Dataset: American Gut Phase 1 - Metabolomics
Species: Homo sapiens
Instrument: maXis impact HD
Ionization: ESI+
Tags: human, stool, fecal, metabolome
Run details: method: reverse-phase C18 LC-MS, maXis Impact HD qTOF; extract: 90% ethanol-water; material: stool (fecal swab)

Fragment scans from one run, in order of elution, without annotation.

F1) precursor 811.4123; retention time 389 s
87.043 4
89.058 6
133.084 9
177.110 4
511.304 4
631.349 5
691.368 5
749.410 5
751.388 11
752.392 4
807.495 8
807.992 6
809.431 34
811.412 100

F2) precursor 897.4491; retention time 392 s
537.325 5
595.357 6
597.338 8
655.384 5
657.363 9
715.411 7
776.430 5
777.399 5
835.449 10
836.457 6
837.419 14
838.429 6
895.470 40
897.449 100

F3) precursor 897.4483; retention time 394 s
477.300 4
537.314 4
597.337 5
598.351 4
655.385 3
657.363 7
717.381 6
777.400 6
835.447 5
836.450 4
837.432 11
838.425 6
895.465 36
897.450 100

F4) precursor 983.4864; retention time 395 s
623.354 11
683.378 9
684.387 6
743.418 7
744.414 6
801.435 8
803.424 11
863.437 6
921.496 8
923.465 15
924.477 6
981.506 61
981.646 7
983.491 100

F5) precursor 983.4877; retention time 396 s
185.132 6
563.333 5
681.400 6
683.379 7
743.408 5
744.406 6
803.422 6
804.420 6
863.442 8
921.492 6
923.465 15
979.496 7
981.505 47
983.490 100

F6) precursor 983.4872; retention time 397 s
563.330 5
683.378 9
743.402 6
744.396 4
803.419 5
863.432 4
923.465 12
924.471 8
925.456 4
979.496 5
979.539 6
980.543 4
981.504 51
983.488 100

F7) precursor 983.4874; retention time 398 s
131.085 6
623.361 9
683.374 13
684.380 5
741.420 6
743.407 8
803.422 8
863.449 9
921.485 5
923.467 12
979.497 5
981.503 29
981.644 5
983.489 100

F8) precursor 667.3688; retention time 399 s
89.057 7
177.112 5
227.199 10
253.216 9
325.272 9
427.282 9
485.289 6
487.303 14
547.326 18
605.367 10
607.344 22
608.349 9
665.388 25
667.367 100

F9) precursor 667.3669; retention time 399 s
133.084 7
201.167 4
227.199 8
253.216 7
367.256 6
427.280 7
487.300 11
547.324 15
548.328 6
605.372 4
607.347 21
608.349 11
665.390 18
667.368 100

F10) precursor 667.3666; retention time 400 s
89.058 4
133.094 4
227.199 13
253.213 3
427.284 4
487.302 7
547.329 8
548.333 3
605.363 3
607.348 17
608.346 6
664.389 3
665.388 22
667.367 100

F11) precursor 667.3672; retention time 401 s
89.058 5
133.084 3
227.199 11
325.272 4
427.281 7
485.327 4
487.304 7
545.347 3
547.324 13
607.345 21
608.351 6
664.376 3
665.384 19
667.368 100

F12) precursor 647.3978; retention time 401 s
89.057 4
147.115 4
177.110 5
215.175 3
227.198 5
285.259 5
345.277 3
405.299 8
465.321 5
525.347 4
644.398 4
644.453 4
645.422 13
647.399 100

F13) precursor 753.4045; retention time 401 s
89.059 8
451.313 5
453.296 8
513.322 8
514.323 5
573.341 9
633.361 10
691.397 5
693.380 22
694.387 9
749.461 10
750.465 12
751.426 35
753.404 100

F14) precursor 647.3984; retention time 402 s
89.058 4
121.099 2
133.086 4
149.131 2
228.202 3
285.255 6
345.282 4
405.300 4
465.314 4
525.345 3
585.362 3
644.439 4
645.418 12
647.397 100

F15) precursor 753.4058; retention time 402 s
89.058 8
453.294 6
511.337 6
513.324 11
573.337 11
574.340 6
633.364 18
691.410 10
693.381 28
749.465 17
750.477 10
751.427 34
751.484 11
753.403 100

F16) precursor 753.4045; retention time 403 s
133.083 9
454.303 6
513.318 9
573.338 14
631.378 6
633.362 11
691.402 9
693.382 19
694.396 6
749.459 9
750.478 15
751.426 29
751.487 12
753.406 100

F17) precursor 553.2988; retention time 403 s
133.084 14
177.111 8
227.200 50
228.202 13
231.210 33
253.216 9
369.339 10
373.234 9
433.251 9
433.288 9
493.277 27
494.282 13
551.319 41
553.302 100

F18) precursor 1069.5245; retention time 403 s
709.396 6
769.415 7
829.440 9
889.473 10
890.451 6
949.485 11
950.480 9
1007.531 8
1009.501 13
1011.493 7
1065.575 8
1066.560 6
1067.545 46
1069.527 100

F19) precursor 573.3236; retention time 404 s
89.058 19
133.083 21
135.112 8
146.093 10
177.110 12
203.176 8
221.138 7
259.239 22
439.302 8
499.323 30
501.303 11
570.374 7
570.440 6
573.324 100

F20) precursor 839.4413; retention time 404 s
89.058 7
133.084 8
135.115 6
247.201 8
291.228 12
539.326 9
599.351 16
659.381 13
719.396 13
777.445 10
779.421 12
780.426 11
837.464 45
839.447 100

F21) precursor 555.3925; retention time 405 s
89.058 3
133.084 4
227.199 100
228.203 16
229.202 4
231.208 5
232.211 3
255.230 3
257.224 3
259.241 3
369.336 3
493.277 4
553.302 20
555.394 13

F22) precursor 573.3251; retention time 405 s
87.044 5
133.083 5
177.110 7
227.202 6
255.228 6
259.238 4
331.258 8
379.293 4
451.308 4
497.352 6
499.327 7
501.304 8
570.384 5
573.324 100

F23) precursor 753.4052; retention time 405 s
89.060 4
453.297 9
513.317 11
573.339 10
633.362 11
634.369 4
691.404 6
693.384 19
694.385 12
749.464 7
750.473 8
751.425 35
751.505 9
753.406 100

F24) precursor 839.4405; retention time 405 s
89.058 3
539.332 6
599.357 9
600.359 4
659.376 8
717.422 4
719.394 8
720.402 5
779.421 15
780.422 7
781.435 3
836.490 4
837.457 36
839.444 100

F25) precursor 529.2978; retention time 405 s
89.056 3
119.086 3
137.133 3
166.088 2
177.110 6
227.197 2
231.208 10
255.232 20
256.238 3
303.104 4
457.278 8
458.290 7
509.400 3
529.298 100

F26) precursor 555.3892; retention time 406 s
89.059 4
119.086 2
133.085 2
227.199 100
228.202 18
255.228 3
257.225 7
369.332 2
433.271 2
493.277 3
509.359 2
537.353 2
553.298 8
555.390 15

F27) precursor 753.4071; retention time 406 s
177.111 5
291.233 6
453.299 8
513.318 12
573.340 15
633.362 18
691.403 8
693.384 32
694.388 10
749.463 7
750.511 10
751.424 35
751.498 11
753.403 100

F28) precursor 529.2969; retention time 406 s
89.058 6
133.086 5
177.106 6
188.103 4
243.820 3
255.233 18
256.231 4
327.192 4
457.279 11
458.277 3
526.308 5
526.360 4
527.327 3
529.299 100

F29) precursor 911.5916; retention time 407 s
87.043 3
89.058 2
133.086 3
255.231 15
256.234 11
257.235 2
549.318 3
849.434 2
851.468 2
907.581 3
907.647 9
908.634 3
909.450 21
911.596 100

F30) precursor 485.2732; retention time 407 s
89.059 4
109.100 3
133.085 7
149.130 3
195.136 3
255.229 19
256.236 5
305.249 4
411.319 3
413.249 21
414.254 4
482.400 3
483.295 3
485.273 100

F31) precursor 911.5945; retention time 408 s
89.058 2
133.084 2
177.110 2
255.231 16
256.231 6
849.434 2
850.428 2
907.642 8
908.560 3
908.648 4
909.447 15
909.566 2
909.639 2
911.595 100

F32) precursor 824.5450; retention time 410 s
89.056 2
255.232 3
256.235 5
257.233 2
595.333 2
763.410 1
820.585 3
821.504 2
821.586 2
824.544 100

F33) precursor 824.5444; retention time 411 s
89.060 1
133.085 2
255.229 5
256.234 3
595.328 2
820.596 3
821.529 2
821.589 1
824.544 100

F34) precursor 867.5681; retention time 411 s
89.057 2
133.084 2
177.112 1
255.230 15
256.233 7
257.233 1
639.349 1
863.552 2
863.616 5
864.509 2
864.615 4
865.510 1
865.619 1
867.568 100

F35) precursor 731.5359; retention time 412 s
89.058 7
133.085 7
177.110 2
255.230 100
256.234 17
257.236 2
311.274 1
431.307 1
507.277 1
611.382 1
671.403 1
713.507 5
714.511 2
731.534 14

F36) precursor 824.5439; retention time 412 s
87.042 1
133.083 1
166.087 2
255.231 4
256.235 2
257.238 2
595.333 3
820.599 2
821.494 2
821.596 2
822.470 2
824.543 100

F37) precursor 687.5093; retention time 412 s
89.058 5
133.085 5
177.110 2
255.230 100
256.234 19
257.238 1
299.258 1
669.480 10
670.483 4
687.509 20

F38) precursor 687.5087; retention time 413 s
89.058 4
133.085 7
177.109 2
255.230 100
256.234 17
257.236 2
463.251 1
669.479 12
670.483 4
687.508 24

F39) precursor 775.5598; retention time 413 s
87.042 2
89.058 6
133.085 10
177.111 4
255.231 100
256.235 16
257.238 1
343.284 1
387.312 1
551.301 1
757.534 5
758.534 2
775.566 13

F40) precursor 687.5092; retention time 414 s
89.058 5
133.085 6
177.111 3
255.230 100
256.234 16
257.236 2
463.253 1
669.479 12
670.476 5
671.482 1
687.509 26

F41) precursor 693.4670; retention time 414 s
691.461 100
693.468 11

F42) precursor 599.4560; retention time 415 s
89.058 3
133.084 5
177.110 3
255.231 100
256.234 18
257.235 2
581.426 20
582.429 6
583.431 2
599.456 15

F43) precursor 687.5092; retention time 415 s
89.058 6
133.084 6
177.110 2
255.231 100
256.234 18
257.238 1
463.250 1
669.480 6
670.480 3
687.511 17

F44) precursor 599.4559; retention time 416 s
89.058 4
133.085 4
177.110 3
255.231 100
256.233 18
257.235 2
581.425 19
582.429 6
583.433 1
599.456 16

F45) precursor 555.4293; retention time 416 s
89.058 2
133.085 3
255.230 100
256.234 18
257.238 2
537.401 14
538.403 4
539.411 1
553.336 2
555.430 6

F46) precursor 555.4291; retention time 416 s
89.058 2
133.085 3
177.109 1
255.231 100
256.234 18
257.236 1
537.400 14
538.404 4
553.332 2
555.429 6

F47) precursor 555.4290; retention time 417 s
89.058 4
133.083 2
255.230 100
256.234 16
257.238 2
537.399 12
538.402 5
539.404 1
553.332 2
555.428 5

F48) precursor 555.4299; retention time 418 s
89.057 2
133.085 3
177.109 1
255.231 100
256.234 15
257.236 1
331.169 1
493.316 1
537.398 14
538.402 4
539.403 1
553.336 2
555.430 5

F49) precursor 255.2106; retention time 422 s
95.083 57
111.115 47
121.102 75
133.075 100
187.147 65
214.255 60

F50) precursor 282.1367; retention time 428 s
101.058 18
131.073 12
155.077 16
196.111 11
215.099 12
222.113 22
234.890 13
241.118 13
242.125 13
242.274 12
243.122 16
252.088 13
252.125 100
264.127 19

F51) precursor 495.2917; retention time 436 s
89.059 25
117.087 11
133.085 42
199.139 11
233.224 13
259.251 17
283.174 11
435.231 11
435.295 13
436.269 19
451.334 10
479.397 35
493.315 40
495.290 100

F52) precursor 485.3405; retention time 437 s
89.060 7
93.068 9
107.086 6
116.068 10
131.083 6
136.073 7
147.112 7
187.123 6
233.132 6
248.253 7
309.182 8
331.190 7
334.731 9
485.343 100

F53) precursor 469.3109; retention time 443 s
95.085 7
97.100 4
177.114 7
199.124 5
283.260 29
284.259 8
287.279 5
322.310 4
348.306 4
397.254 4
411.245 4
466.292 9
467.299 7
469.313 100

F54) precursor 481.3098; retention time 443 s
89.059 14
107.076 7
133.083 17
171.127 7
177.112 25
188.102 7
210.115 9
219.087 11
239.246 8
256.237 11
283.261 100
284.265 34
479.334 65
481.309 87

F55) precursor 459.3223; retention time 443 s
89.057 7
97.097 3
133.085 9
165.084 3
177.111 10
261.265 5
283.262 34
284.264 5
307.262 9
310.315 4
318.720 3
456.330 5
457.278 3
457.350 100

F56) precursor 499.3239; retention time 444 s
89.057 2
109.098 2
135.115 4
149.126 2
191.174 2
261.255 12
283.261 11
319.299 3
321.281 3
381.297 4
441.324 5
496.339 3
497.342 12
499.322 100

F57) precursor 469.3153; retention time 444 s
81.068 4
187.150 4
210.122 4
223.161 6
283.181 4
283.262 48
284.269 8
342.284 4
349.299 4
351.213 7
355.290 5
466.394 5
467.308 6
469.313 100

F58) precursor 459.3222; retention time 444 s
85.103 10
87.042 10
89.056 23
133.083 30
175.146 7
177.111 5
216.219 7
283.263 83
284.264 20
307.261 7
327.191 5
354.213 7
371.257 6
457.346 100

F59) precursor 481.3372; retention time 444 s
87.043 13
89.059 43
101.094 8
133.086 10
177.117 10
199.140 8
206.168 8
255.225 13
256.235 14
257.232 13
283.263 100
284.270 36
285.263 9
479.336 74

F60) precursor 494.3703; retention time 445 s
81.067 3
97.099 3
133.084 3
255.230 100
256.236 15
267.149 3
283.229 3
283.262 11
284.175 4
375.282 6
377.227 5
435.306 6
449.347 4
494.373 10

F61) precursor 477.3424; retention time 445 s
133.081 4
151.149 5
153.115 4
197.136 4
219.124 4
239.237 8
255.230 100
256.232 27
257.238 6
257.293 4
283.263 16
295.257 4
313.272 4
457.344 4

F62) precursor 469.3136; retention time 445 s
79.055 5
85.100 7
121.101 7
133.084 11
178.117 5
199.126 6
283.263 50
307.259 8
322.313 13
407.277 5
453.318 6
467.297 9
467.329 10
469.313 100

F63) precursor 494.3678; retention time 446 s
121.096 2
163.144 3
177.112 4
222.183 2
255.231 100
256.234 24
267.142 2
279.239 2
283.260 12
312.869 2
313.291 3
349.717 2
435.304 4
494.370 16

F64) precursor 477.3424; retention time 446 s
80.054 3
81.031 5
95.082 3
102.064 3
124.074 3
159.800 3
161.131 4
224.189 3
255.230 100
256.235 30
257.239 4
283.265 6
287.282 3
475.292 3

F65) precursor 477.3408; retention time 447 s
81.027 3
89.059 4
99.062 2
109.099 4
130.076 4
155.097 2
165.170 2
255.231 100
256.234 17
267.143 3
283.258 8
355.284 5
435.345 2
475.317 3

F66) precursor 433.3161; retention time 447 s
98.984 8
116.993 4
151.073 3
177.211 5
235.244 4
253.896 3
255.230 100
256.235 19
257.236 4
283.262 3
295.266 8
296.263 4
355.285 9
377.259 4

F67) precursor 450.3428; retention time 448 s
94.919 9
98.981 32
103.036 6
111.114 6
183.175 17
255.230 100
256.235 20
281.153 13
316.106 7
403.353 7
416.329 7
424.291 7
448.309 9
450.349 8

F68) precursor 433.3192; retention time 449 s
97.100 8
98.982 26
109.087 6
123.114 9
127.149 5
153.163 5
180.182 6
220.188 5
235.247 14
255.230 100
256.232 9
283.263 14
295.256 15
356.290 6

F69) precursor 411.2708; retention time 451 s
81.069 6
109.101 7
137.130 6
155.141 13
227.177 7
280.172 7
283.274 6
285.803 9
321.805 8
355.283 11
378.272 9
409.261 6
409.284 11
411.274 100

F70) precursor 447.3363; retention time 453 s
83.084 6
89.058 6
178.173 7
183.187 7
231.217 6
241.183 6
242.189 6
255.229 12
283.233 17
283.263 100
284.266 23
325.277 7
429.309 7
445.258 10

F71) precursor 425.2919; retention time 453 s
85.025 10
97.098 7
99.080 9
107.084 8
149.096 7
165.163 10
191.179 9
192.107 9
205.121 8
270.251 10
275.230 9
352.296 7
409.305 8
425.287 100

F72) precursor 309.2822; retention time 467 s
93.075 6
97.099 11
105.040 7
121.101 11
125.130 7
149.131 6
157.121 7
169.102 5
183.078 5
200.886 10
215.172 7
222.191 6
268.298 8
309.278 100

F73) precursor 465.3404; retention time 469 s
89.057 46
166.099 21
169.155 20
175.148 25
187.140 21
197.134 19
227.200 20
283.277 21
289.291 36
297.280 28
339.175 23
345.259 20
405.299 100
463.338 81

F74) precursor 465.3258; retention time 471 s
99.079 7
133.085 7
139.119 4
165.078 4
173.190 4
251.098 5
281.045 5
297.287 9
345.273 7
347.333 6
405.304 17
406.288 7
463.328 10
465.319 100

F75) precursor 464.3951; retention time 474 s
81.067 44
85.098 21
119.083 21
133.099 20
171.136 25
193.189 23
297.280 66
298.285 51
328.302 23
343.267 22
346.272 27
403.194 24
405.293 100
424.109 22

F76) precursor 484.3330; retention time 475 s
81.028 14
89.058 21
95.083 16
121.098 10
173.157 10
256.264 12
303.311 12
311.291 100
312.299 18
382.385 11
469.282 8
481.326 10
481.361 34
482.348 22

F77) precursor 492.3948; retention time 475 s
89.058 18
133.083 14
171.137 28
177.107 13
199.170 19
228.201 6
239.146 6
283.259 12
284.265 7
297.273 23
298.276 6
311.292 100
312.294 16
315.307 7

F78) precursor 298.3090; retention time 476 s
83.085 4
89.048 4
97.100 6
109.100 3
111.114 3
114.089 3
127.107 3
211.860 3
256.264 100
256.306 4
257.264 23
267.175 5
296.291 8
298.312 64

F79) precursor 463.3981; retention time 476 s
83.084 35
85.101 56
89.058 61
133.086 38
134.083 43
177.110 38
239.153 87
297.279 65
298.271 33
303.164 26
311.291 41
312.305 28
405.293 56
463.403 100

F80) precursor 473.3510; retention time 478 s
89.058 26
97.101 10
117.087 11
124.085 9
133.085 42
163.145 13
175.134 16
199.168 13
227.201 20
311.243 13
311.292 100
312.294 22
324.322 14
470.353 12

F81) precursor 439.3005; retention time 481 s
83.049 9
98.985 21
111.114 10
168.137 12
191.173 9
238.968 9
253.274 10
267.264 10
311.299 14
315.171 9
350.272 16
353.888 11
437.324 13
439.299 100

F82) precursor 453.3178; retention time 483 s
77.003 7
83.080 7
126.055 7
137.132 7
162.069 8
213.004 7
217.190 8
276.283 9
311.294 27
312.292 10
321.253 10
359.255 7
371.888 7
453.321 100

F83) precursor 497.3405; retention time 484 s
95.083 6
98.987 3
107.080 5
109.098 5
137.131 3
163.131 3
164.148 3
169.117 3
237.219 3
311.292 18
494.559 8
495.055 4
495.323 5
497.342 100

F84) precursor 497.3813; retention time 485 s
81.070 27
95.083 26
135.110 15
177.167 16
188.057 28
205.041 16
311.294 100
317.315 19
318.312 15
375.363 20
377.365 22
437.362 16
494.563 32
495.573 15

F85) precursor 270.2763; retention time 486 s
139.111 4
270.276 100

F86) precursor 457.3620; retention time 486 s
80.053 6
87.045 19
109.100 7
110.102 6
172.074 8
175.095 7
193.196 6
232.180 6
311.295 100
312.301 18
375.196 7
387.736 6
412.263 7
455.333 7

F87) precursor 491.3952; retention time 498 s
89.058 100
133.083 69
191.132 31
256.230 31
291.305 31
297.279 31
311.208 39
395.344 33
433.328 42
434.332 54
463.397 76
488.325 76
488.833 69
489.333 58

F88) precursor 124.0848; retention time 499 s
124.038 12
124.085 100

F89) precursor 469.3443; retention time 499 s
85.100 50
98.100 43
109.099 64
111.113 97
112.118 32
113.131 32
123.115 59
165.162 72
349.346 50
351.324 42
411.353 43
466.530 100
467.293 38
467.402 51

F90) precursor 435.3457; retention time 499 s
87.043 6
89.061 7
98.982 100
109.099 9
116.994 6
213.007 8
228.980 6
229.997 6
258.203 6
267.166 7
311.294 8
317.317 9
433.351 8
433.398 7

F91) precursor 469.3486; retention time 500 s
83.083 7
95.083 8
97.099 9
125.131 12
196.225 5
291.303 7
351.324 8
411.339 5
466.307 5
466.541 5
466.811 6
467.344 6
467.540 9
469.348 100
